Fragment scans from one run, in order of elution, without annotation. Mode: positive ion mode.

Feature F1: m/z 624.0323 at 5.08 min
>30%: 622.029
5-30%: 477.989; 540.005
<5%: 393.970; 558.016

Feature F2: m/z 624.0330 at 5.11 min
>30%: 622.029
5-30%: 477.988; 540.006
<5%: 393.969; 475.992; 558.014

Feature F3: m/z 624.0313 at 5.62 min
>30%: 622.029
5-30%: 540.005
<5%: 393.970; 477.988; 558.016

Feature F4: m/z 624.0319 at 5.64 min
>30%: 622.029
5-30%: 477.989; 540.005
<5%: 393.970; 475.992; 558.015

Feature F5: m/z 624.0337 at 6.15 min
>30%: 622.029
5-30%: 477.988; 540.005
<5%: 393.969; 413.975; 475.992; 558.017

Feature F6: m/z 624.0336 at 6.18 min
>30%: 622.030
5-30%: 477.988; 540.006
<5%: 393.970; 558.016

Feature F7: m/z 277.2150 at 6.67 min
>30%: 149.023
5-30%: 105.067; 119.088; 121.027; 121.100; 124.076; 131.085; 131.108; 135.121; 136.119; 137.097; 137.137; 145.101; 149.131; 150.026; 161.127; 163.172; 165.092; 166.092; 167.111; 173.126; 175.146; 193.977; 202.861; 231.122; 231.210; 246.142; 275.271
<5%: 167.083; 179.968; 185.133; 194.005; 219.169; 248.117; 275.141; 275.246

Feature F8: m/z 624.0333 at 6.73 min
>30%: 622.028
5-30%: 477.987; 540.005
<5%: 393.970; 558.016; 624.031

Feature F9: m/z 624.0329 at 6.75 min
>30%: 622.029
5-30%: 540.004
<5%: 477.988; 558.014

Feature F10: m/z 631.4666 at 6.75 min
>30%: 327.230
5-30%: 141.127; 224.135; 293.209; 297.239; 299.058; 301.137; 301.221; 302.151; 304.256; 305.083; 305.879; 308.230; 311.197; 319.224; 321.244; 325.212; 326.267; 328.231; 335.245; 337.182; 343.223; 351.191; 351.250; 352.252; 353.269; 354.267; 355.213; 357.210; 359.144; 361.937; 365.154; 429.157; 497.256; 586.237; 587.509

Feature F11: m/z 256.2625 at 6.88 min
>30%: 256.263
5-30%: 97.066; 97.099; 102.091; 107.086; 109.099; 115.056; 116.105; 119.091; 121.103; 128.068; 130.124; 131.008; 131.126; 135.112; 141.016; 141.070; 143.003; 143.084; 145.096; 149.131; 157.978; 158.098; 158.987; 159.079; 168.011; 172.089; 174.173; 179.089; 184.120; 202.866; 215.101; 227.876; 246.913
<5%: 142.004; 183.113

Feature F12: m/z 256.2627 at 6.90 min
>30%: 256.263
5-30%: 91.057; 102.093; 105.069; 107.086; 113.988; 125.106; 128.109; 130.077; 143.084; 144.135; 157.981; 163.108; 166.993; 170.094; 190.011; 192.875; 200.110; 213.124
<5%: 99.948; 116.109; 116.946; 131.108; 133.964; 135.114; 147.078; 166.026; 183.118; 184.114; 185.135; 215.138; 215.888; 217.955; 218.152; 229.909; 242.166

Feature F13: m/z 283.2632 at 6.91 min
>30%: 95.084; 107.086; 113.062; 119.085; 125.037; 145.099; 147.087; 155.084; 155.822; 159.083; 159.113; 160.091; 161.140; 169.101; 170.074; 170.108; 171.078; 171.116; 173.132; 176.120; 183.117; 185.133; 187.152; 188.122; 197.129; 198.074; 201.128; 211.145; 212.152; 213.160; 213.201; 227.176; 242.168; 256.888; 267.211; 281.187

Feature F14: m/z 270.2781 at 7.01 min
>30%: 105.067; 115.966; 135.079; 137.095; 144.092; 149.100; 165.125; 173.129; 175.146; 187.218; 188.117; 201.164; 258.197; 270.279
5-30%: 97.066; 109.100; 116.107; 119.088; 127.054; 128.060; 131.065; 137.132; 157.101; 158.193; 159.117; 159.160; 161.102; 175.112; 176.843; 201.126; 207.087; 212.152; 215.104; 215.148; 217.164; 230.168

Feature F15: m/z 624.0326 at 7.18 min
>30%: 622.029
5-30%: 477.988; 540.004
<5%: 393.969; 475.993; 558.016

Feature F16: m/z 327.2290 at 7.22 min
>30%: 327.228
5-30%: 107.080; 109.103; 109.987; 116.976; 117.961; 135.059; 139.111; 140.985; 143.091; 150.021; 187.140; 189.001; 189.119; 192.874; 195.097; 201.888; 205.158; 205.887; 215.894; 219.207; 222.869; 223.172; 230.132; 240.897; 241.156; 243.889; 251.185; 256.261; 263.890; 285.269; 286.277; 286.849; 307.223; 325.173; 325.214

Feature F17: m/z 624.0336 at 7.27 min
>30%: 622.029
5-30%: 477.989; 540.005; 558.016
<5%: 393.970; 475.996

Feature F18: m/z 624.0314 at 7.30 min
>30%: 622.029
5-30%: 477.988; 540.006
<5%: 475.991; 558.015; 624.032

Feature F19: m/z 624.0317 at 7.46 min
>30%: 622.029
5-30%: 477.988; 540.005
<5%: 475.992; 558.015

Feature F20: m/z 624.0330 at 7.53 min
>30%: 622.029
5-30%: 540.005
<5%: 393.971; 477.988; 558.015

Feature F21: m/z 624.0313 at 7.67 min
>30%: 622.029
5-30%: 540.005; 558.014
<5%: 477.989; 624.033

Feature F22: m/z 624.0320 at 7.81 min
>30%: 622.029
5-30%: 540.006
<5%: 393.970; 477.989; 558.015

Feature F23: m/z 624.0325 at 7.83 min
>30%: 622.029
5-30%: 477.989; 540.005
<5%: 393.970; 455.985; 475.994; 558.015

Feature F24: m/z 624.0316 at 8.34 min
>30%: 622.029
5-30%: 477.988; 540.005
<5%: 393.969; 475.992; 558.016

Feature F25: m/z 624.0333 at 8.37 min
>30%: 622.029
5-30%: 477.988; 540.005
<5%: 558.016

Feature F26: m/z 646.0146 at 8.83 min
>30%: 644.012
5-30%: 113.096; 200.017; 290.046; 313.216; 314.244; 320.082; 324.038; 327.216; 328.973; 349.156; 359.751; 366.093; 366.851; 381.395; 383.322; 385.887; 386.368; 386.782; 399.878; 431.524; 455.759; 474.154; 481.863; 516.783; 527.315; 529.061; 536.862; 537.981; 546.112; 590.848; 599.776; 621.501; 644.102; 644.197; 646.017

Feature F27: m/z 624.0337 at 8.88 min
>30%: 622.029
5-30%: 540.005
<5%: 393.970; 475.992; 477.989; 558.016

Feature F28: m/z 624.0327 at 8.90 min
>30%: 622.029
5-30%: 540.005; 558.015
<5%: 393.970; 477.989

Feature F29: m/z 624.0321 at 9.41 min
>30%: 622.029
5-30%: 477.988; 540.005; 558.014
<5%: 393.970; 475.992

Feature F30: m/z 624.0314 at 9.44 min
>30%: 622.029
5-30%: 477.988; 540.005
<5%: 393.970; 475.992; 558.015

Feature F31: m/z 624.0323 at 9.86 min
>30%: 622.030
5-30%: 477.988; 540.005
<5%: 393.970; 558.015

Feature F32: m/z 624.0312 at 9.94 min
>30%: 622.029
5-30%: 477.988; 540.005
<5%: 393.971; 475.992; 558.016

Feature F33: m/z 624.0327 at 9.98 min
>30%: 622.029
5-30%: 540.005
<5%: 455.986; 475.993; 477.988; 558.015; 624.034

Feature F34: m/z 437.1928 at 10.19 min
>30%: 437.193
5-30%: 106.066; 108.051; 119.082; 142.942; 149.129; 158.962; 159.054; 163.078; 193.103; 209.111; 238.048; 239.068; 244.069; 246.126; 251.160; 256.156; 259.129; 261.220; 271.090; 271.172; 275.068; 299.152; 303.124; 304.227; 337.168; 341.117; 341.239; 351.154; 365.911; 371.051; 379.189; 379.231; 392.783; 412.868; 419.181

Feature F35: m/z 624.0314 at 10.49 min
>30%: 622.029
5-30%: 477.988; 540.005
<5%: 393.970; 455.986; 475.992; 558.015

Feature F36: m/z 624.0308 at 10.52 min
>30%: 622.029
5-30%: 477.989; 540.005
<5%: 558.015; 624.031

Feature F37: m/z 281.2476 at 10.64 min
>30%: 149.022
5-30%: 93.031; 95.088; 105.067; 111.082; 117.073; 119.084; 121.097; 122.029; 122.103; 125.097; 135.120; 137.132; 141.127; 145.017; 149.149; 150.027; 164.987; 165.077; 185.095; 193.103; 195.178; 197.132; 199.004; 199.076; 199.116; 205.198; 207.001; 211.146; 247.247; 251.141; 255.132; 263.173; 265.193; 270.201; 279.181

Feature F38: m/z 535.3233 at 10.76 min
>30%: 535.322
5-30%: 123.077; 132.979; 140.044; 153.050; 175.013; 180.083; 197.101; 220.123; 230.243; 243.079; 262.136; 266.168; 268.035; 277.182; 282.277; 300.328; 308.269; 311.291; 314.181; 327.221; 331.317; 335.272; 351.250; 396.094; 403.119; 418.285; 449.209; 451.288; 464.227; 497.260; 528.379; 532.261; 532.389; 533.348; 533.384

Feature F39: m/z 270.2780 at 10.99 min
>30%: 135.080; 201.164; 215.141; 258.196; 270.277
5-30%: 95.088; 97.071; 102.088; 109.061; 117.069; 119.085; 129.070; 130.121; 147.083; 147.114; 149.134; 155.081; 157.100; 159.114; 161.092; 164.931; 168.865; 172.081; 173.096; 175.148; 185.095; 186.218; 188.161; 200.203; 201.124; 203.141; 217.202; 230.033; 230.166; 255.164; 256.181

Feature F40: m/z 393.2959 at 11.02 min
>30%: 149.023; 150.026
5-30%: 109.068; 116.972; 121.024; 123.084; 134.092; 139.040; 140.993; 141.014; 142.118; 145.014; 151.029; 152.049; 158.994; 164.934; 167.034; 171.037; 173.013; 174.987; 177.021; 189.005; 199.023; 200.997; 226.166; 232.099; 242.101; 276.078; 281.173; 293.152; 303.231; 313.168; 327.148; 374.055; 391.309; 393.299

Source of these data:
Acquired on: maXis
This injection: run type: blank
Title: Cave Bacteria Metabolic Profiling
